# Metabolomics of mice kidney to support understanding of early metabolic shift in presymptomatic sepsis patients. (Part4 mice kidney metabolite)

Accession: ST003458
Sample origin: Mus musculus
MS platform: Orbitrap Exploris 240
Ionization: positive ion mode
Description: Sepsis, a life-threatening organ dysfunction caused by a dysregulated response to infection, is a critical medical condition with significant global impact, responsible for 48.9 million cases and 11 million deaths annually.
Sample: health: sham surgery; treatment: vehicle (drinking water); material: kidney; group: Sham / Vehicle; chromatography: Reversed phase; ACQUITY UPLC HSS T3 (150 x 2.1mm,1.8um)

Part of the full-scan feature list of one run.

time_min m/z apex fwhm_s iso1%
4.22 221.095 3.2e5 4 15
4.24 222.112 2.4e6 5 12
4.24 367.144 8.4e5 3 17
4.25 80.049 2.0e6 5 -
4.25 74.096 3.7e5 16 -
4.26 268.140 1.0e6 4 12
4.26 69.045 4.3e5 4 -
4.27 219.134 1.3e6 4 12
4.28 295.066 3.8e6 4 11
4.28 138.043 1.4e6 5 5
4.28 175.002 9.5e5 4 5
4.28 236.971 5.5e5 3 -
4.28 90.055 5.3e5 5 -
4.29 80.049 2.3e6 8 7
4.29 208.640 3.0e5 3 -
4.30 288.203 1.5e6 3 15
4.30 232.129 6.1e5 3 -
4.33 335.006 5.1e5 4 10
4.34 118.086 1.1e6 5 -
4.34 69.045 4.9e5 6 -
4.35 310.151 5.0e5 3 28
4.37 139.050 8.6e5 3 8
4.37 121.040 4.7e5 3 -
4.37 146.118 4.1e5 9 -
4.37 273.108 3.5e5 3 -
4.38 262.129 1.6e6 3 12
4.38 206.048 8.6e5 4 7
4.38 152.107 4.5e5 7 12
4.38 167.091 4.4e5 10 7
4.38 200.128 4.0e5 3 -
4.40 226.082 2.0e6 3 9
4.40 317.218 1.1e6 3 13
4.40 246.145 1.0e6 3 10
4.40 189.073 8.1e5 8 6
4.40 112.051 5.1e5 3 -
4.40 229.118 3.4e5 3 -
4.41 403.230 2.5e6 3 19
4.41 286.083 1.9e6 3 10
4.41 247.075 1.7e6 3 9
4.41 318.120 1.0e6 3 13
4.41 123.044 9.8e5 2 7
4.41 246.091 5.2e5 3 -
4.41 217.118 4.9e5 5 8
4.41 404.250 4.9e5 2 -
4.41 228.134 3.7e5 3 12
4.41 269.113 3.6e5 3 -
4.41 302.057 3.5e5 3 -
4.42 136.076 3.4e6 3 8
4.42 147.044 8.2e5 3 9
4.42 292.651 6.8e5 2 30
4.42 282.006 5.2e5 3 13
4.42 119.049 4.8e5 3 -
4.42 204.063 4.0e5 3 -
4.43 205.118 3.6e5 3 -
4.44 230.125 5.1e5 3 -
4.45 158.154 2.8e6 3 9
4.45 118.086 1.0e6 8 -
4.45 239.248 3.8e5 3 -
4.45 207.080 3.4e5 3 -
4.45 233.113 3.3e5 4 -
4.45 644.300 3.0e5 3 -
4.46 345.225 2.1e6 3 14
4.46 221.095 2.1e6 4 9
4.46 328.169 1.1e6 3 32
4.46 202.119 8.3e5 5 8
4.46 104.053 3.9e5 4 -
4.46 241.116 3.6e5 4 -
4.46 176.128 2.8e5 3 -
4.48 269.161 3.2e6 4 13
4.48 310.176 2.3e6 3 15
4.48 304.139 1.9e6 2 14
4.48 508.796 8.9e5 3 58
4.48 258.108 7.7e5 3 -
4.48 126.066 5.5e5 3 -
4.48 201.123 3.3e5 4 8
4.49 69.045 4.9e5 11 -
4.49 230.113 4.1e5 4 10
4.49 388.256 3.1e5 3 -
4.50 301.151 8.8e5 3 -
4.50 318.177 4.9e5 4 10
4.50 295.129 3.7e5 3 -
4.51 356.193 3.1e6 3 16
4.51 233.642 3.7e5 3 25
4.51 420.198 2.9e5 2 -
4.52 306.155 1.0e6 3 -
4.52 249.108 4.4e5 3 -
4.53 261.144 1.6e6 3 -
4.53 326.182 3.5e5 3 -
4.55 204.134 4.8e5 3 -
4.56 213.123 1.9e6 18 -
4.56 247.129 1.4e6 3 13
4.56 187.108 8.9e5 3 -
4.56 262.153 3.9e5 3 -
4.56 86.096 3.8e5 4 -
4.56 276.101 3.2e5 4 -
4.57 631.123 1.7e6 2 -
4.57 175.023 6.5e5 3 -
4.57 384.551 5.4e5 3 -
4.57 345.177 3.7e5 3 -
4.57 252.965 3.3e5 3 -
4.57 154.025 2.8e5 3 -
4.57 212.049 2.8e5 2 -
4.59 254.489 3.3e6 3 42
4.59 260.161 2.7e6 3 12
4.59 175.108 2.1e6 3 10
4.59 104.071 1.1e6 3 -
4.59 408.190 8.1e5 3 46
4.59 229.118 6.0e5 3 10
4.59 383.229 5.9e5 3 -
4.59 344.147 5.5e5 3 -
4.59 310.140 3.6e5 3 -
4.59 262.140 3.4e5 4 -
4.59 347.229 2.9e5 3 -
4.59 407.686 2.9e5 3 -
4.59 197.090 2.8e5 2 -
4.60 233.150 2.3e6 3 11
4.60 277.158 1.2e6 3 32
4.60 118.086 9.9e5 4 -
4.60 283.129 4.1e5 3 -
4.60 241.128 2.8e5 3 -
4.61 267.059 3.6e6 3 9
4.61 113.035 2.8e6 3 5
4.61 245.077 8.5e5 3 -
4.62 221.095 1.7e6 3 9
4.62 217.118 4.0e5 3 -
4.62 407.177 3.7e5 3 -
4.62 150.058 3.2e5 3 19
4.64 464.801 7.6e5 3 52
4.65 232.129 6.1e5 3 -
4.65 215.103 5.1e5 3 -
4.65 214.119 5.1e5 3 -
4.66 287.669 1.2e6 3 25
4.66 278.117 7.6e5 3 9
4.66 86.096 7.3e5 5 -
4.66 363.188 6.7e5 3 16
4.66 69.045 4.8e5 11 -
4.66 259.104 3.1e5 3 -
4.66 112.050 2.9e5 5 -
4.67 196.181 5.3e5 3 11
4.67 373.256 3.6e5 3 -
4.68 383.139 3.0e6 3 18
4.68 282.142 3.3e5 3 -
4.69 354.642 1.4e6 3 28
4.69 354.202 4.3e5 3 -
4.70 359.204 7.6e5 3 -
4.70 303.166 6.5e5 3 -
4.72 325.148 2.9e5 3 -
4.73 260.197 3.8e6 3 14
4.73 307.025 7.3e5 3 13
4.73 345.028 5.5e5 3 -
4.73 347.029 5.1e5 3 -
4.73 222.980 4.4e5 3 -
4.73 79.042 3.2e5 3 -
4.73 240.991 3.0e5 3 -
4.73 530.634 3.0e5 3 77
4.73 145.037 2.9e5 3 -
4.74 215.139 1.3e6 3 13
4.74 117.959 9.2e5 19 -
4.74 185.165 8.8e5 3 11
4.75 258.174 5.3e5 3 -
4.75 86.096 5.1e5 3 -
4.75 251.106 4.8e5 3 -
4.75 396.222 4.1e5 3 18
4.76 488.283 1.0e6 2 25
4.76 269.161 7.5e5 3 -
4.77 500.319 6.7e5 3 63
4.77 315.166 3.8e5 3 -
4.77 303.180 3.1e5 3 -
4.77 375.188 2.8e5 4 19
4.78 218.139 2.5e6 4 10
4.78 219.712 2.5e6 3 26
4.80 233.113 1.3e6 3 11
4.80 166.072 1.0e6 3 -
4.80 427.230 4.9e5 3 -
4.80 303.145 4.2e5 3 23
4.80 264.144 3.1e5 5 14
4.80 269.150 2.8e5 2 -
4.81 359.240 6.5e5 3 -
4.81 137.046 5.3e5 15 6
4.81 488.264 4.8e5 5 51
4.81 339.059 4.2e5 3 -
4.81 675.331 3.9e5 2 -
4.82 229.155 5.3e5 3 10
4.83 288.203 3.2e6 4 12
4.83 397.124 1.1e6 3 18
4.83 236.128 3.4e5 7 14
4.84 384.188 5.5e5 4 16
4.84 404.250 4.0e5 3 -
4.84 156.138 3.3e5 4 -
4.84 410.216 3.1e5 3 37
4.85 416.262 2.8e5 3 27
4.87 260.149 1.1e6 3 -
4.87 215.103 9.8e5 4 9
4.87 417.246 8.7e5 3 -
4.87 359.265 5.1e5 3 -
4.87 311.124 3.6e5 3 -
4.87 228.087 3.1e5 4 10
4.88 306.166 2.3e6 4 14
4.88 252.159 9.5e5 7 15
4.88 205.118 7.9e5 4 -
